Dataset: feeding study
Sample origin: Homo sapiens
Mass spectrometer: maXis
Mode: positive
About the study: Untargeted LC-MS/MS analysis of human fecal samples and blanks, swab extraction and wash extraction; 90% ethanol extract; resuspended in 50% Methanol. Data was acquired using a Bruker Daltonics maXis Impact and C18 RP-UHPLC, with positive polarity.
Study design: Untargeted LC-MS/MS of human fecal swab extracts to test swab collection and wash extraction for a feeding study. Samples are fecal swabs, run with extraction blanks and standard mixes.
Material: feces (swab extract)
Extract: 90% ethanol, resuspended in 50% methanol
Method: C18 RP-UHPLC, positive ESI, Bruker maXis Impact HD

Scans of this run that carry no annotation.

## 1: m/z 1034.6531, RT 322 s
73.0306 4
73.0676 1
80.0571 5
87.0466 14
89.0623 49
90.0661 2
102.0705 17
111.0753 2
113.0627 6
115.0785 3
117.0942 9
124.0840 25
131.0739 10
133.0894 100
134.0930 7
146.0976 17
155.1031 14
157.0900 2
159.1058 4
161.1215 4
168.1116 9
175.1011 10
177.1168 55
178.1200 4
190.1250 4
199.1306 7
201.1175 2
212.1379 2
219.1288 4
221.1444 16
222.1478 2
243.1584 3
265.1714 6
309.1991 3
353.2264 2
397.2545 2

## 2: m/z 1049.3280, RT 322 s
73.0308 4
73.0668 2
80.0570 5
87.0466 13
89.0623 46
90.0657 2
102.0704 17
111.0760 2
113.0628 6
115.0785 3
117.0942 8
124.0841 22
131.0739 9
133.0894 100
134.0926 6
146.0977 17
155.1032 13
157.0900 2
159.1061 5
161.1214 4
168.1115 9
175.1011 10
177.1169 53
178.1204 4
190.1250 4
199.1304 7
201.1171 2
212.1391 2
219.1287 5
221.1442 14
243.1579 3
265.1716 6
309.1993 4
353.2269 2
397.2530 2
441.2816 1

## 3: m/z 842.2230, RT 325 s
73.0255 9
73.0619 1
80.0514 9
87.0407 14
89.0561 53
90.0594 2
102.0632 29
111.0680 2
113.0549 5
115.0705 3
117.0859 8
124.0753 35
131.0645 8
133.0801 100
134.0833 7
146.0874 21
155.0922 14
157.0792 1
159.0947 4
161.1102 2
168.0995 8
175.0888 7
177.1044 45
178.1078 4
190.1117 3
199.1167 5
201.1029 1
219.1129 3
221.1288 10
243.1407 1
265.1530 3
309.1774 2

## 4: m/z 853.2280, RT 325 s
73.0256 8
73.0621 1
80.0513 9
87.0405 14
89.0560 50
90.0594 2
102.0632 27
111.0680 2
113.0549 5
115.0703 3
117.0859 8
124.0753 34
131.0644 8
133.0801 100
134.0835 7
144.0708 1
146.0874 22
155.0924 14
157.0791 2
159.0946 4
161.1100 2
168.0996 8
175.0888 7
177.1043 47
178.1077 4
190.1115 3
199.1167 6
201.1030 1
219.1129 2
221.1287 10
243.1412 2
265.1529 3
309.1772 2

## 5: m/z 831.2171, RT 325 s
73.0255 8
73.0622 1
80.0512 9
87.0405 15
89.0560 51
90.0597 3
102.0632 29
111.0677 3
113.0549 5
115.0706 3
117.0858 7
124.0753 34
131.0643 8
133.0801 100
134.0835 7
142.0856 1
144.0706 1
146.0874 21
155.0922 14
157.0795 1
159.0946 4
161.1102 2
168.0995 8
175.0885 6
177.1043 44
178.1080 4
190.1116 3
199.1164 5
219.1135 2
221.1283 9
243.1413 1
265.1527 3
309.1773 2

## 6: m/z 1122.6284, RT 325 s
73.0254 3
80.0513 4
87.0405 14
89.0560 47
90.0591 2
102.0633 14
113.0548 6
115.0704 3
117.0859 9
124.0752 21
131.0645 11
133.0802 100
134.0836 7
146.0874 17
155.0922 12
157.0788 3
159.0947 4
161.1101 4
168.0995 8
175.0888 11
177.1045 53
178.1082 5
190.1118 4
199.1167 7
201.1034 2
212.1238 2
219.1133 5
221.1287 16
222.1319 1
243.1407 3
263.1383 1
265.1532 6
309.1765 3
353.2015 3
397.2261 2
441.2492 1

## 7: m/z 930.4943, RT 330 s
73.0233 6
73.0599 2
80.0489 7
87.0379 14
89.0533 50
90.0565 2
102.0602 24
111.0647 2
113.0512 5
115.0670 3
117.0824 9
124.0715 32
131.0607 9
133.0760 100
134.0798 7
144.0663 2
146.0830 21
155.0875 15
157.0745 2
159.0898 4
161.1051 3
166.0777 2
168.0943 9
175.0835 8
177.0991 48
178.1022 4
188.0895 1
190.1058 4
199.1107 6
201.0975 1
212.1169 1
219.1063 3
221.1220 12
243.1336 2
265.1450 4
309.1679 2

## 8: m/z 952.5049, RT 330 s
73.0233 6
73.0596 1
80.0487 6
87.0379 14
89.0532 48
90.0566 2
102.0601 22
111.0646 2
113.0514 6
115.0669 3
117.0821 8
124.0715 30
131.0607 9
133.0761 100
134.0794 7
144.0667 2
146.0830 21
155.0875 14
157.0741 2
159.0897 5
161.1053 3
166.0779 2
168.0947 9
175.0837 9
177.0990 50
178.1028 4
190.1059 4
199.1105 6
201.0970 2
212.1171 2
219.1063 4
221.1220 13
243.1332 2
265.1447 4
309.1680 3
353.1915 2

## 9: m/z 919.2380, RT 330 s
73.0231 6
80.0490 8
87.0378 15
89.0532 49
90.0563 2
102.0600 25
111.0646 2
113.0515 5
115.0665 3
117.0821 9
124.0715 34
131.0604 8
133.0760 100
134.0794 6
144.0664 3
146.0829 23
155.0871 14
157.0737 3
159.0892 4
161.1053 3
166.0788 2
168.0945 9
175.0829 8
177.0989 51
178.1029 4
188.0874 2
190.1060 5
199.1101 6
212.1163 2
219.1065 4
221.1219 14
222.1240 2
243.1333 2
265.1445 3
309.1682 2
353.1912 2

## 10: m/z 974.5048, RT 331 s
73.0224 6
73.0589 2
80.0480 6
87.0368 15
89.0523 49
90.0558 2
102.0588 21
111.0634 2
113.0500 6
115.0654 3
117.0809 10
124.0699 29
131.0589 9
133.0744 100
134.0781 6
144.0646 3
146.0812 21
155.0857 13
157.0723 2
159.0878 5
161.1032 3
166.0754 3
168.0923 10
175.0812 9
177.0968 51
178.1003 4
188.0871 2
190.1037 5
199.1080 6
212.1148 2
219.1038 4
221.1192 15
243.1305 2
265.1419 5
309.1630 3
353.1863 2

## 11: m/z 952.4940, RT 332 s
73.0223 5
73.0590 2
80.0479 6
87.0369 15
89.0521 50
90.0556 2
102.0587 22
111.0627 2
113.0497 5
115.0654 3
117.0811 8
124.0699 30
131.0590 9
133.0743 100
134.0777 6
144.0644 3
146.0812 21
155.0853 13
157.0721 3
159.0880 4
161.1036 2
166.0762 3
168.0925 9
175.0809 8
177.0967 47
178.0996 4
188.0876 2
190.1035 5
199.1072 7
201.0948 2
210.0977 2
219.1043 4
221.1195 13
243.1305 2
265.1408 4
309.1650 3

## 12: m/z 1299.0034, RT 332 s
73.0224 2
73.0587 2
80.0484 2
87.0368 12
89.0522 43
102.0589 8
113.0502 6
115.0655 3
117.0808 10
124.0700 12
131.0589 11
133.0743 100
134.0779 7
144.0639 3
146.0812 12
155.0858 7
157.0717 3
159.0881 5
161.1032 4
166.0760 4
168.0925 7
175.0815 13
177.0969 53
178.1008 4
188.0865 3
190.1034 4
199.1081 5
201.0943 3
219.1040 6
221.1194 16
232.1090 2
243.1307 2
265.1415 8
309.1639 5
353.1859 5
397.2069 3

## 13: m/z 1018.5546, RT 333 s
73.0243 5
80.0501 5
87.0391 15
89.0547 52
90.0580 2
102.0616 20
113.0532 6
115.0686 3
117.0842 10
124.0733 26
131.0625 10
133.0782 100
134.0818 6
144.0687 5
146.0853 21
155.0899 11
157.0769 3
159.0924 5
161.1078 4
166.0805 5
168.0970 9
175.0859 10
177.1018 54
178.1052 4
188.0924 3
190.1087 4
199.1136 6
201.1000 2
210.1043 2
212.1206 2
219.1096 4
221.1257 15
243.1368 2
265.1491 5
309.1722 3
353.1959 2

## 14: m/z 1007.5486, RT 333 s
73.0245 5
73.0609 2
80.0501 6
87.0392 16
89.0546 50
90.0581 2
102.0614 18
113.0532 6
115.0685 3
117.0839 11
124.0734 28
131.0625 11
133.0781 100
134.0815 7
144.0685 6
146.0851 21
155.0897 12
157.0765 3
159.0921 4
161.1078 3
166.0805 5
168.0972 10
175.0862 9
177.1018 55
178.1052 4
188.0922 3
190.1091 4
199.1139 7
201.1007 2
210.1044 2
212.1201 2
219.1095 4
221.1254 15
243.1374 3
265.1488 6
309.1725 3

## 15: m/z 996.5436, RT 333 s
73.0245 6
73.0609 2
80.0500 6
87.0392 14
89.0547 49
102.0616 19
113.0529 6
115.0683 3
117.0842 9
124.0733 28
131.0626 10
133.0780 100
134.0813 7
144.0688 5
146.0852 19
155.0900 12
157.0765 3
159.0923 4
161.1083 3
166.0805 4
168.0970 10
175.0859 9
177.1016 53
178.1046 4
188.0918 4
190.1085 5
199.1134 7
201.0994 2
210.1041 2
212.1204 2
219.1090 3
221.1249 15
243.1371 2
265.1492 5
309.1727 3
353.1963 2

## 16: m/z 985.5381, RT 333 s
73.0245 4
80.0494 5
87.0391 12
89.0546 46
90.0588 2
102.0616 21
113.0528 5
115.0682 4
117.0842 10
124.0733 25
131.0620 10
133.0778 100
134.0810 6
144.0683 7
146.0851 23
155.0903 13
157.0761 2
159.0919 4
161.1077 2
166.0801 5
168.0972 9
175.0857 9
177.1017 50
178.1038 3
188.0919 4
190.1091 5
199.1134 6
201.1011 2
210.1037 2
212.1201 3
219.1102 4
221.1254 16
232.1156 3
243.1356 2
265.1496 4
309.1713 2

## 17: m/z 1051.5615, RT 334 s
73.0238 5
80.0493 5
87.0384 16
89.0538 54
90.0572 3
102.0607 14
113.0517 6
115.0667 4
117.0828 10
124.0720 23
131.0611 11
133.0768 100
134.0801 6
144.0673 7
146.0839 18
155.0884 10
157.0747 4
159.0910 5
161.1062 4
166.0783 8
168.0953 9
175.0844 10
177.0998 49
178.1037 4
188.0902 6
190.1070 5
199.1117 5
201.0979 3
210.1019 4
219.1080 3
221.1230 15
232.1140 3
243.1354 2
254.1247 3
265.1466 6
309.1693 3

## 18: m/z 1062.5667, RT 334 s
73.0238 5
80.0493 4
87.0383 13
89.0537 49
102.0606 14
113.0518 6
115.0670 3
117.0830 10
124.0721 20
131.0610 9
133.0767 100
134.0803 7
144.0671 9
146.0835 17
155.0887 10
157.0749 3
159.0905 6
161.1065 4
166.0787 9
168.0952 8
175.0842 10
177.1001 53
178.1037 5
188.0907 7
190.1067 4
199.1114 6
201.0985 3
210.1021 4
212.1186 3
219.1078 4
221.1230 17
232.1133 4
243.1348 2
254.1255 2
265.1471 6
309.1693 4

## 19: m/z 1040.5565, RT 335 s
73.0235 4
80.0491 4
87.0381 14
89.0538 48
102.0605 15
113.0518 5
115.0674 4
117.0831 10
124.0721 22
131.0617 10
133.0770 100
134.0804 6
144.0669 11
146.0839 19
155.0885 11
157.0748 3
159.0906 4
161.1062 4
166.0790 11
168.0955 10
175.0838 10
177.1001 54
178.1039 5
188.0896 7
190.1066 6
199.1116 6
201.0982 3
210.1019 5
212.1187 2
219.1071 4
221.1228 16
232.1127 4
254.1256 2
265.1457 4
309.1700 4
353.1917 2

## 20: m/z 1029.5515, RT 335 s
73.0240 5
73.0602 2
80.0496 4
87.0381 11
89.0538 48
90.0574 3
102.0604 15
113.0520 7
115.0677 3
117.0831 10
124.0721 22
131.0611 8
133.0769 100
134.0797 6
144.0672 12
146.0840 17
155.0880 9
157.0758 3
159.0907 5
161.1066 4
166.0786 9
168.0951 9
175.0840 10
177.1002 59
178.1032 5
188.0905 8
190.1071 4
199.1106 7
201.0987 3
210.1013 6
219.1074 4
221.1231 17
232.1145 5
243.1347 2
265.1465 6
309.1698 3

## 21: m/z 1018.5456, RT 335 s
73.0236 5
80.0491 5
87.0385 14
89.0539 48
102.0605 16
113.0522 7
115.0667 3
117.0830 9
124.0720 23
131.0613 10
133.0770 100
134.0798 7
144.0669 13
146.0840 17
155.0884 10
157.0740 3
159.0908 5
161.1063 4
166.0786 13
168.0957 8
175.0846 9
177.0999 57
178.1028 5
188.0903 11
190.1074 5
199.1117 6
201.0977 3
210.1016 7
219.1069 3
221.1233 16
232.1137 4
243.1340 2
254.1257 3
265.1465 7
309.1704 3
397.2143 2

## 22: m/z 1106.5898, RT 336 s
73.0241 4
80.0496 3
87.0387 14
89.0544 48
102.0612 12
113.0523 5
115.0683 5
117.0837 11
124.0726 17
131.0621 10
133.0775 100
134.0809 6
144.0674 15
146.0846 13
155.0891 7
157.0746 5
159.0911 5
161.1065 4
166.0794 15
168.0961 7
175.0850 10
177.1009 55
178.1038 3
188.0912 13
190.1075 4
199.1127 5
201.0988 5
210.1031 7
219.1071 4
221.1243 15
232.1143 6
245.1219 3
254.1267 4
265.1468 7
309.1702 5
1105.0658 3

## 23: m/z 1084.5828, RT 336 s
73.0244 5
80.0498 4
87.0390 12
89.0543 47
102.0613 10
113.0528 6
115.0681 5
117.0840 11
124.0732 18
131.0612 8
133.0777 100
134.0814 7
144.0678 14
146.0849 11
155.0897 6
157.0751 4
159.0909 6
161.1069 4
166.0792 17
168.0959 8
175.0846 9
177.1008 52
178.1049 5
179.0860 3
188.0910 13
190.1071 3
199.1124 5
201.0991 4
210.1035 9
219.1084 5
221.1243 15
232.1144 8
243.1345 3
254.1268 5
265.1465 5
309.1711 4

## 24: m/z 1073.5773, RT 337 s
73.0243 4
87.0387 16
89.0545 49
102.0616 11
113.0523 5
115.0685 4
117.0841 9
124.0731 15
131.0617 8
133.0775 100
134.0809 6
144.0676 17
146.0843 12
155.0895 8
157.0749 4
159.0905 6
161.1067 4
166.0795 23
168.0960 8
175.0857 8
177.1007 55
178.1048 5
188.0912 13
190.1068 3
199.1119 3
201.0988 3
210.1033 9
219.1070 4
221.1239 15
232.1147 8
254.1260 8
265.1457 5
287.1291 3
309.1711 4
353.1922 3
1072.0518 4

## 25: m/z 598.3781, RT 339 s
73.0304 30
73.0667 3
80.0569 18
87.0467 20
89.0622 86
90.0657 4
102.0703 41
111.0755 4
113.0624 4
115.0785 4
117.0944 6
124.0839 41
131.0733 6
133.0893 100
134.0926 7
137.0663 2
144.0807 9
146.0975 21
155.1031 8
159.1055 4
166.0939 8
168.1112 7
175.1001 5
177.1165 44
178.1201 4
188.1084 4
190.1252 3
199.1003 2
221.1443 7
331.1809 2
349.1921 2
393.2197 3
437.2478 3
481.2744 4
525.3018 3
569.3304 4

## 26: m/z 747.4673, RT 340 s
73.0304 7
80.0565 9
87.0463 17
89.0621 60
102.0703 26
113.0630 6
117.0937 8
124.0839 34
131.0736 9
133.0894 100
134.0926 7
144.0808 28
146.0973 22
155.1030 9
157.0895 4
166.0945 25
168.1106 10
175.1015 7
177.1165 55
178.1199 7
188.1080 17
190.1236 7
199.0983 4
210.1209 12
221.1442 19
232.1349 10
254.1490 6
265.1702 5
375.2090 3
393.2191 4
437.2456 4
481.2769 4
525.2993 4
569.3277 4
701.4139 5
745.4390 7

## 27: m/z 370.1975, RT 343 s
86.0034 20
91.0545 12
93.0675 10
95.0848 21
105.0686 8
107.0839 8
109.0983 9
111.0407 8
116.0685 11
119.0838 22
121.0992 9
123.0372 7
123.0785 20
123.1158 7
131.0149 11
131.0843 7
132.0093 100
133.0139 10
133.0984 13
135.1159 12
146.0236 14
147.1143 16
160.0408 8
161.1272 11
189.1604 14
199.1437 8
206.1897 12
221.1309 17
254.2021 7
264.1745 19
310.1785 53
311.1836 7
312.1762 7
324.1953 31
325.2016 7
370.1985 15

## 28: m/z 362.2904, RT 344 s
91.0507 45
92.0540 3
123.0740 1
270.2321 81
271.2345 11
272.2379 1
362.2909 100

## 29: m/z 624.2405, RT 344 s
73.0257 24
80.0517 17
87.0407 18
89.0562 73
90.0596 4
101.0556 6
102.0634 44
111.0687 3
113.0547 4
115.0706 4
117.0861 7
124.0758 44
131.0650 6
133.0806 100
134.0842 7
144.0713 8
146.0878 21
155.0924 10
159.0953 3
166.0834 6
168.0999 7
175.0887 4
177.1049 42
178.1090 3
188.0954 3
190.1127 3
221.1294 8
393.1922 3
437.2186 3
477.9695 4
481.2427 3
525.2678 3
539.9843 11
557.9961 4
613.3154 3
622.0035 98

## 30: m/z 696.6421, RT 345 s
73.0259 16
80.0515 12
87.0407 17
89.0563 66
90.0599 2
102.0635 35
111.0678 3
113.0549 5
115.0710 4
117.0860 8
124.0756 45
131.0643 6
133.0806 100
134.0831 5
144.0713 12
146.0879 23
155.0924 10
159.0951 4
166.0828 11
168.1000 8
175.0885 6
177.1051 49
178.1079 4
188.0949 8
190.1127 4
199.1172 5
210.1070 4
219.1139 2
221.1297 11
232.1201 2
265.1529 3
393.1959 3
437.2179 3
481.2434 3
525.2686 3
613.3127 2

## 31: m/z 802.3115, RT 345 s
73.0259 11
80.0514 9
87.0409 18
89.0563 62
102.0637 24
113.0554 5
115.0713 3
117.0864 9
124.0755 36
131.0639 10
133.0807 100
134.0838 8
144.0713 20
146.0877 21
155.0923 12
157.0794 3
159.0948 4
166.0837 18
168.0994 11
175.0887 8
177.1049 57
178.1078 5
188.0953 13
190.1119 6
199.1184 4
210.1083 7
212.1257 3
219.1147 4
221.1299 19
232.1213 7
254.1309 5
265.1534 4
331.1602 3
437.2177 3
657.3404 3
789.4174 3

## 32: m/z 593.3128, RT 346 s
73.0261 14
80.0521 8
87.0411 8
89.0567 32
90.0598 2
102.0639 16
111.0692 1
113.0558 2
115.0715 2
117.0867 2
124.0749 20
131.0651 2
133.0813 34
134.0847 3
144.0719 3
146.0883 7
155.0934 3
164.0647 2
166.0830 3
168.1013 2
175.0894 1
177.1058 14
178.1101 1
180.0956 100
181.0990 12
221.1302 3
303.1598 49
304.1634 9
305.1636 1
343.1536 12
344.1596 9
345.1633 2
437.2198 1
468.2327 8
469.2351 3
481.2431 1

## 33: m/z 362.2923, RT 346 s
79.0563 1
91.0511 56
92.0540 4
107.0828 1
159.1136 1
165.0854 1
169.0798 1
197.0719 1
270.2332 79
271.2361 14
272.2355 2
362.2929 100

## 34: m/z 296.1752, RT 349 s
79.0536 26
81.0698 13
85.0282 64
91.0537 35
93.0693 18
105.0693 34
106.0673 18
110.0608 18
117.0681 24
119.0845 24
120.0820 11
124.0736 21
125.0830 18
126.0898 32
129.0698 11
131.0737 88
132.0835 13
133.1001 14
136.0756 18
140.0763 16
143.0862 15
144.1008 49
145.1012 22
147.1158 11
154.0755 34
157.1011 16
159.1150 11
162.1121 37
164.0694 18
166.0856 100
171.1146 12
179.0939 12
180.1016 60
237.1077 12
271.1425 27
285.1616 14

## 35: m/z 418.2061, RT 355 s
89.0594 3
109.0992 2
111.0800 4
119.0855 2
121.0992 6
123.0791 5
130.0633 100
131.0667 7
133.1001 4
135.0771 2
137.0947 4
139.0733 3
145.0986 2
147.1162 3
152.0688 3
159.1147 5
161.1313 5
163.1431 2
165.0880 5
166.0874 3
174.0851 3
175.1439 2
199.1438 3
209.0741 3
229.1297 33
230.1354 5
261.1562 2
271.1409 5
273.1527 5
289.1501 74
290.1525 17
301.1503 30
302.1544 8
381.2701 2
397.3014 2
415.2973 3

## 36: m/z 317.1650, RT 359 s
91.0513 3
95.0836 3
97.0623 3
105.0668 9
107.0823 4
109.0972 7
113.0568 2
119.0458 2
119.0833 4
121.0983 3
123.0768 7
133.0614 38
134.0674 13
137.0927 3
149.0556 15
149.0931 2
151.0716 14
160.0820 2
161.0546 14
162.0638 22
163.0716 3
173.0569 2
174.1006 2
174.1803 3
175.1058 5
179.0650 100
180.0690 7
180.0985 2
186.2160 4
201.0851 2
219.0951 13
220.0989 2
299.1542 7
314.3321 7
315.3363 23
317.1660 27

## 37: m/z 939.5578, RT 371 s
371.2559 2
373.2715 1
453.3338 13
454.3364 4
471.3444 3
472.3474 1
551.3006 100
552.3036 32
553.3027 10
554.3031 2

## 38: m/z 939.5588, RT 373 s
197.0787 1
235.1670 1
309.2581 1
355.2612 2
371.2553 5
372.2643 1
373.2715 3
389.2693 1
391.2839 1
406.2960 2
453.3330 12
454.3338 5
455.3405 1
471.3420 3
551.3000 100
552.3049 33
553.3008 7
554.3022 2

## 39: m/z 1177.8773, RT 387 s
339.2672 6
340.2705 2
355.2622 5
356.2651 2
357.2774 100
358.2809 27
359.2835 4
373.2724 8
374.2756 2
375.2875 16
376.2911 4
393.2986 2
767.5769 2
783.5720 4
784.5756 2
785.5866 10
786.5910 5
787.5945 1

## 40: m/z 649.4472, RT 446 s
97.0646 2
111.0798 4
123.0403 6
123.0795 5
124.0816 4
131.0693 2
133.0853 4
137.0564 3
144.0770 3
163.0742 3
169.0866 2
177.0888 2
177.1174 3
181.0825 2
183.0638 2
195.0992 2
197.0800 3
209.0804 4
235.1313 2
237.1114 2
251.1221 2
253.0751 2
253.1399 4
255.1200 4
267.1170 3
295.1479 2
311.1831 3
329.1537 6
341.1606 3
341.2684 2
351.1435 2
367.1777 2
369.1893 2
647.3286 2
647.3729 2
649.4479 100
